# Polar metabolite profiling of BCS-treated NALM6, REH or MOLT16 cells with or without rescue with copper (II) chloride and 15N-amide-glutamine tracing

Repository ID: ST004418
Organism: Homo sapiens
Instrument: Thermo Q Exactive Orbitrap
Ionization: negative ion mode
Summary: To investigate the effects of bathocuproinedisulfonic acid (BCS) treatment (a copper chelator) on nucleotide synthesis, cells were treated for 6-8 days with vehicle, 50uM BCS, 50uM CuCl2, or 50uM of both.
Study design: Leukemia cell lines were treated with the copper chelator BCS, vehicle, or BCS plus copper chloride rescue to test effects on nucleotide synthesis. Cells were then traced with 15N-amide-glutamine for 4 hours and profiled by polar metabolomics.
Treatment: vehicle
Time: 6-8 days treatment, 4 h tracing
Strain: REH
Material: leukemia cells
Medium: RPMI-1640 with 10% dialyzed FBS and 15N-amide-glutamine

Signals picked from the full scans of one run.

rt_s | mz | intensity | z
726 | 270.993 | 1.8e5 | -
727 | 595.925 | 3.6e5 | 1
728 | 197.978 | 1.9e5 | -
729 | 118.944 | 2.3e5 | -
730 | 235.011 | 8.9e5 | 1
730 | 390.983 | 4.5e5 | 1
731 | 96.960 | 2.6e6 | -
731 | 409.044 | 1.1e6 | 1
731 | 320.063 | 2.8e5 | -
731 | 194.929 | 1.9e5 | -
731 | 138.972 | 1.7e5 | -
732 | 505.928 | 2.7e6 | 1
732 | 482.963 | 2.2e6 | -
732 | 252.461 | 1.7e6 | 2
732 | 124.000 | 1.3e6 | -
732 | 403.993 | 7.3e5 | 1
732 | 504.931 | 7.3e5 | -
732 | 231.016 | 3.9e5 | -
732 | 408.048 | 3.2e5 | -
732 | 304.983 | 3.0e5 | -
732 | 78.959 | 3.0e5 | -
732 | 445.009 | 1.8e5 | 1
732 | 302.967 | 1.6e5 | -
733 | 251.963 | 4.8e5 | -
734 | 257.982 | 2.3e6 | 1
734 | 492.933 | 4.1e5 | -
734 | 392.905 | 3.5e5 | -
734 | 197.979 | 2.3e5 | -
734 | 402.996 | 2.2e5 | -
734 | 442.018 | 2.0e5 | -
734 | 174.042 | 2.0e5 | -
734 | 253.459 | 1.8e5 | -
735 | 351.039 | 1.8e5 | -
735 | 186.006 | 7.4e5 | -
735 | 415.957 | 4.0e5 | -
735 | 142.016 | 3.9e5 | -
735 | 438.035 | 1.9e5 | -
735 | 316.032 | 1.8e5 | -
735 | 440.050 | 1.7e5 | -
737 | 123.011 | 1.1e6 | -
737 | 391.034 | 8.8e5 | -
737 | 265.021 | 7.5e5 | -
737 | 75.009 | 5.9e5 | -
737 | 393.049 | 4.9e5 | -
737 | 177.031 | 3.6e5 | -
737 | 407.028 | 3.6e5 | -
737 | 290.968 | 3.2e5 | -
737 | 375.038 | 2.9e5 | -
737 | 390.038 | 2.6e5 | -
737 | 367.053 | 2.4e5 | -
737 | 422.027 | 2.2e5 | -
737 | 177.005 | 2.2e5 | -
737 | 503.056 | 1.7e5 | -
737 | 164.058 | 1.7e5 | -
737 | 527.909 | 1.5e5 | -
738 | 365.037 | 3.5e5 | 1
738 | 124.018 | 1.9e6 | 1
738 | 125.026 | 9.4e5 | 1
738 | 318.047 | 2.3e5 | -
738 | 437.926 | 2.1e5 | 1
739 | 244.047 | 3.7e5 | 1
740 | 124.000 | 1.5e6 | -
740 | 293.998 | 1.7e5 | -
740 | 191.030 | 1.7e5 | -
741 | 138.988 | 1.4e6 | -
741 | 138.021 | 1.1e6 | -
741 | 276.988 | 7.3e5 | -
741 | 364.992 | 7.1e5 | -
741 | 212.990 | 4.7e5 | 1
741 | 350.976 | 4.4e5 | -
741 | 260.993 | 4.1e5 | -
741 | 602.988 | 2.0e5 | -
743 | 111.011 | 2.7e6 | 1
743 | 168.992 | 1.9e5 | -
743 | 197.996 | 1.9e5 | -
743 | 78.959 | 1.8e5 | -
744 | 163.026 | 2.4e6 | 1
744 | 372.972 | 2.7e5 | 1
744 | 360.972 | 2.1e5 | -
746 | 294.994 | 5.7e5 | -
747 | 310.989 | 5.6e5 | -
747 | 197.978 | 2.7e5 | -
747 | 388.967 | 2.5e5 | 1
748 | 367.053 | 2.5e5 | -
749 | 96.970 | 6.1e5 | -
749 | 503.947 | 2.0e5 | -
750 | 482.976 | 6.9e5 | -
750 | 483.973 | 1.5e6 | 1
750 | 252.468 | 7.0e5 | 2
750 | 505.943 | 4.5e5 | 1
750 | 197.997 | 3.4e5 | -
750 | 201.041 | 1.8e5 | -
750 | 333.047 | 1.7e5 | -
750 | 404.006 | 1.6e5 | -
751 | 369.000 | 2.4e5 | 1
752 | 481.978 | 7.3e5 | -
752 | 363.039 | 5.2e5 | 1
752 | 108.005 | 3.4e5 | -
752 | 421.064 | 3.4e5 | -
752 | 504.946 | 2.2e5 | -
753 | 449.059 | 1.9e5 | 1
753 | 219.015 | 1.6e5 | -
755 | 155.994 | 1.3e6 | -
755 | 251.969 | 3.5e5 | -
755 | 382.064 | 3.3e5 | 1
755 | 251.471 | 2.8e5 | -
756 | 110.993 | 1.2e6 | -
756 | 247.010 | 4.5e5 | -
757 | 257.982 | 1.1e6 | 1
757 | 367.053 | 2.2e5 | -
758 | 381.049 | 1.9e6 | 1
758 | 108.005 | 9.4e5 | -
758 | 380.053 | 4.3e5 | -
758 | 304.079 | 4.0e5 | 1
758 | 274.058 | 2.6e5 | -
758 | 166.016 | 2.4e5 | -
758 | 360.058 | 2.3e5 | 1
758 | 359.027 | 2.3e5 | -
759 | 76.970 | 5.1e5 | -
759 | 337.042 | 3.9e5 | 1
759 | 140.037 | 3.2e5 | -
759 | 184.027 | 2.1e5 | -
759 | 177.031 | 1.6e5 | -
761 | 197.912 | 4.1e5 | -
762 | 330.048 | 2.2e5 | 1
762 | 197.978 | 1.6e6 | -
762 | 197.997 | 1.5e6 | -
762 | 138.021 | 1.1e6 | -
762 | 198.062 | 6.8e5 | -
762 | 98.490 | 4.8e5 | -
762 | 390.069 | 3.3e5 | 1
762 | 458.903 | 3.0e5 | 1
762 | 167.990 | 2.3e5 | -
762 | 154.049 | 2.2e5 | -
762 | 164.019 | 1.9e5 | -
762 | 123.988 | 1.8e5 | -
762 | 124.988 | 1.7e5 | -
762 | 351.058 | 1.6e5 | -
764 | 110.993 | 2.5e6 | 1
764 | 151.995 | 1.1e6 | -
764 | 418.963 | 6.1e5 | -
764 | 107.993 | 5.1e5 | -
764 | 108.001 | 5.0e5 | -
764 | 131.000 | 1.9e5 | -
765 | 108.005 | 1.6e6 | -
765 | 136.996 | 8.7e5 | -
765 | 135.988 | 7.9e5 | -
765 | 138.988 | 6.8e5 | -
765 | 168.985 | 6.6e5 | -
765 | 87.009 | 6.0e5 | -
765 | 108.994 | 4.1e5 | -
765 | 139.995 | 2.9e5 | -
765 | 125.008 | 2.8e5 | -
765 | 259.046 | 2.0e5 | -
765 | 422.088 | 2.0e5 | -
765 | 440.946 | 1.6e5 | -
767 | 197.979 | 1.8e6 | -
767 | 197.980 | 1.5e6 | -
767 | 219.969 | 9.2e5 | 1
767 | 319.031 | 8.0e5 | -
767 | 197.915 | 6.1e5 | -
767 | 339.058 | 2.9e5 | -
767 | 154.986 | 2.7e5 | -
767 | 251.042 | 2.3e5 | -
767 | 291.037 | 2.2e5 | -
767 | 259.962 | 2.1e5 | -
767 | 153.948 | 2.1e5 | -
767 | 287.042 | 1.7e5 | -
767 | 137.037 | 1.7e5 | -
767 | 177.042 | 1.7e5 | -
767 | 112.014 | 1.6e5 | -
768 | 378.049 | 2.5e5 | -
768 | 145.016 | 1.6e6 | -
768 | 461.058 | 1.0e6 | 1
768 | 349.042 | 2.9e5 | 1
768 | 197.958 | 2.2e5 | -
768 | 372.058 | 2.1e5 | 1
769 | 257.982 | 2.4e6 | 1
769 | 426.938 | 4.0e5 | -
769 | 367.053 | 2.4e5 | -
769 | 276.988 | 2.0e5 | -
769 | 416.948 | 1.7e5 | -
770 | 197.998 | 1.3e6 | -
770 | 172.027 | 7.3e5 | -
770 | 197.972 | 3.3e5 | -
770 | 236.998 | 2.9e5 | -
770 | 198.000 | 2.4e5 | -
770 | 177.031 | 2.0e5 | -
770 | 235.943 | 1.6e5 | -
771 | 388.946 | 2.3e5 | -
773 | 226.019 | 1.8e5 | -
774 | 337.960 | 2.1e5 | 1
776 | 512.956 | 2.7e5 | 1
776 | 331.032 | 1.7e5 | -
777 | 134.995 | 2.8e5 | -
779 | 129.021 | 1.4e6 | -
780 | 427.054 | 5.6e5 | 1
780 | 116.980 | 2.0e5 | -
780 | 116.001 | 2.0e5 | -
782 | 516.967 | 1.8e5 | 1
782 | 116.988 | 1.7e5 | -
783 | 256.956 | 1.2e6 | 1
783 | 278.938 | 1.7e5 | -
785 | 138.967 | 5.2e5 | -
785 | 118.989 | 3.4e5 | -
786 | 337.042 | 9.4e5 | 1
786 | 178.959 | 1.6e5 | -
788 | 117.988 | 9.1e5 | -
788 | 116.980 | 1.7e5 | -
789 | 545.949 | 1.6e5 | -
791 | 257.982 | 1.2e6 | 1
791 | 524.976 | 1.1e6 | 1
791 | 546.944 | 7.3e5 | 1
791 | 521.985 | 6.4e5 | 1
791 | 117.021 | 4.3e5 | -
791 | 512.956 | 3.0e5 | -
791 | 272.969 | 2.6e5 | 2
791 | 271.474 | 2.2e5 | 2
791 | 116.981 | 1.7e5 | -
791 | 112.990 | 1.7e5 | -
792 | 580.026 | 2.5e5 | 1
794 | 87.009 | 4.9e5 | -
794 | 543.953 | 4.7e5 | 1
796 | 141.021 | 6.2e5 | 1
797 | 257.982 | 1.3e6 | 1
797 | 219.016 | 6.4e5 | -
797 | 293.016 | 2.0e5 | -
798 | 312.037 | 2.7e5 | -
799 | 315.995 | 2.3e5 | 1
800 | 345.058 | 5.0e5 | 1
800 | 257.982 | 2.6e6 | 1
800 | 128.037 | 9.3e5 | -
800 | 138.988 | 4.1e5 | -
800 | 512.956 | 3.2e5 | -
800 | 229.987 | 2.6e5 | -
800 | 276.988 | 2.5e5 | -
800 | 394.944 | 1.5e5 | -
803 | 349.042 | 4.6e5 | -
805 | 289.021 | 2.3e5 | 1
805 | 245.031 | 2.2e5 | 1
805 | 159.031 | 2.2e5 | -
806 | 231.016 | 2.5e5 | -
808 | 138.021 | 8.1e5 | -
811 | 205.000 | 1.6e5 | -
812 | 259.010 | 2.4e5 | -
814 | 187.967 | 2.3e5 | -
815 | 229.960 | 3.2e5 | -
817 | 337.042 | 7.2e5 | 1
818 | 313.005 | 3.5e5 | -
818 | 215.998 | 1.6e5 | -
820 | 143.000 | 1.7e5 | -
823 | 99.009 | 4.6e5 | -
826 | 145.016 | 1.6e6 | -
826 | 257.982 | 1.2e6 | 1
832 | 138.021 | 8.9e5 | -
832 | 110.026 | 7.0e5 | -
833 | 319.032 | 5.2e5 | -
833 | 345.058 | 5.0e5 | -
835 | 373.042 | 2.6e5 | -
836 | 685.098 | 3.6e5 | 1
837 | 240.052 | 2.3e6 | 1
837 | 128.037 | 9.8e5 | -
837 | 159.529 | 9.6e5 | 2
837 | 216.052 | 8.4e5 | 1
837 | 364.027 | 6.3e5 | 1
837 | 424.037 | 3.4e5 | 1
837 | 172.063 | 2.9e5 | -
837 | 284.042 | 2.7e5 | 1
837 | 396.971 | 2.0e5 | -
837 | 707.080 | 2.0e5 | 1
838 | 641.134 | 2.3e5 | 1
838 | 342.045 | 2.3e6 | 1
838 | 663.116 | 6.7e5 | 1
838 | 146.048 | 2.9e5 | -
838 | 273.062 | 2.7e5 | 1
838 | 358.019 | 2.2e5 | 1
838 | 502.015 | 2.1e5 | -
838 | 196.063 | 1.8e5 | -
840 | 165.021 | 2.6e5 | -
841 | 335.063 | 7.7e5 | -
841 | 386.009 | 2.1e5 | 1
841 | 217.036 | 1.9e5 | -
843 | 229.977 | 3.5e5 | -
844 | 275.042 | 2.0e5 | 1
844 | 129.021 | 1.2e6 | -
846 | 424.055 | 2.9e5 | -
849 | 153.114 | 2.1e5 | -
850 | 129.021 | 1.2e6 | -
870 | 347.027 | 1.1e6 | 1
875 | 127.005 | 4.5e5 | -
878 | 131.084 | 1.1e6 | 1
878 | 195.088 | 5.8e5 | -
878 | 138.095 | 3.1e5 | -
878 | 178.061 | 3.0e5 | -
878 | 235.080 | 2.4e5 | -
879 | 369.199 | 1.6e5 | 1
882 | 183.114 | 1.5e6 | -
882 | 205.096 | 2.2e5 | -
887 | 194.907 | 4.3e5 | -
893 | 116.930 | 3.7e5 | -
899 | 254.983 | 3.3e5 | 1
901 | 129.021 | 9.9e5 | -
901 | 138.021 | 6.8e5 | -
914 | 170.011 | 3.5e5 | -
916 | 198.956 | 1.6e5 | -
917 | 166.056 | 1.9e5 | -
919 | 214.001 | 1.0e6 | -
927 | 172.959 | 1.4e6 | -
927 | 141.021 | 1.8e5 | -
927 | 384.004 | 1.7e5 | 1
936 | 298.914 | 1.7e5 | -
945 | 213.983 | 1.4e6 | -
947 | 89.025 | 5.6e5 | -
947 | 378.989 | 3.9e5 | 1
948 | 128.037 | 7.8e5 | -
948 | 138.021 | 6.6e5 | -
948 | 167.977 | 1.7e5 | -
950 | 432.943 | 2.7e5 | 1
951 | 258.922 | 2.8e5 | -
951 | 366.971 | 1.6e5 | -
954 | 168.985 | 2.0e5 | -
958 | 128.037 | 7.0e5 | -
958 | 138.021 | 6.1e5 | -
965 | 145.016 | 8.3e5 | -
965 | 129.021 | 8.1e5 | -
965 | 128.037 | 7.1e5 | -
965 | 138.021 | 6.1e5 | -
965 | 141.003 | 2.7e5 | -
965 | 335.009 | 2.4e5 | 1
976 | 129.021 | 7.9e5 | -
993 | 363.978 | 5.5e5 | -
1002 | 128.037 | 7.3e5 | -
1007 | 381.989 | 2.7e5 | 1
1010 | 138.021 | 5.9e5 | -
1012 | 406.904 | 2.2e5 | -
1019 | 154.949 | 6.1e5 | -
1021 | 232.926 | 2.8e5 | -
1034 | 425.972 | 2.3e5 | -
1038 | 138.021 | 5.9e5 | -
1041 | 145.016 | 6.7e5 | -
1044 | 314.887 | 1.9e5 | -
1049 | 138.021 | 5.5e5 | -
1052 | 129.021 | 6.7e5 | -
1060 | 89.025 | 5.4e5 | -
1069 | 250.949 | 2.4e5 | -
1070 | 328.926 | 3.4e5 | -
1080 | 129.021 | 5.9e5 | -
1084 | 89.025 | 5.2e5 | -
1087 | 145.016 | 5.3e5 | -
1091 | 172.972 | 1.8e5 | -
1092 | 138.021 | 5.3e5 | -
1094 | 128.037 | 6.5e5 | -
1094 | 145.016 | 5.3e5 | -
1097 | 94.993 | 3.7e5 | -
1097 | 154.961 | 1.6e5 | -
1101 | 100.986 | 3.1e5 | -
1101 | 180.960 | 1.9e5 | -
1108 | 138.021 | 5.5e5 | -
1111 | 254.920 | 1.8e5 | -
1113 | 365.994 | 3.5e5 | 1
1115 | 204.914 | 1.7e5 | -
1115 | 246.931 | 1.7e5 | -
1117 | 244.907 | 2.3e5 | -
1121 | 94.993 | 3.8e5 | -
1129 | 80.012 | 1.6e6 | -
1129 | 803.071 | 1.7e5 | -
1130 | 124.003 | 2.7e5 | -
1130 | 122.974 | 1.9e5 | -
1130 | 909.034 | 1.7e5 | -
1132 | 188.931 | 2.9e5 | -
1132 | 185.113 | 2.1e5 | -
1132 | 162.906 | 2.0e5 | -
1132 | 860.382 | 1.8e5 | -
1133 | 123.972 | 5.1e5 | -
1133 | 944.021 | 4.1e5 | -
1133 | 789.739 | 2.0e5 | -
1133 | 199.172 | 1.6e5 | -
1133 | 115.078 | 1.6e5 | -
1135 | 838.393 | 2.5e5 | -
1135 | 931.193 | 2.4e5 | -
1136 | 134.975 | 6.0e5 | -
1136 | 79.865 | 2.5e5 | -
1136 | 419.867 | 2.0e5 | -
1136 | 188.957 | 1.9e5 | -
1136 | 228.951 | 1.6e5 | -
1138 | 228.942 | 8.2e5 | -
1138 | 163.016 | 3.8e5 | -
1138 | 266.930 | 3.7e5 | -
1138 | 188.949 | 3.3e5 | -
1138 | 182.924 | 3.3e5 | -
1138 | 228.917 | 3.3e5 | -
1138 | 790.073 | 3.0e5 | -
1138 | 244.964 | 2.7e5 | -
1138 | 100.002 | 2.4e5 | -
1138 | 103.414 | 2.4e5 | -
1138 | 248.896 | 2.3e5 | -
1138 | 200.959 | 2.2e5 | -
1138 | 120.974 | 2.0e5 | -
1138 | 220.920 | 1.7e5 | -
1139 | 601.807 | 1.7e5 | -
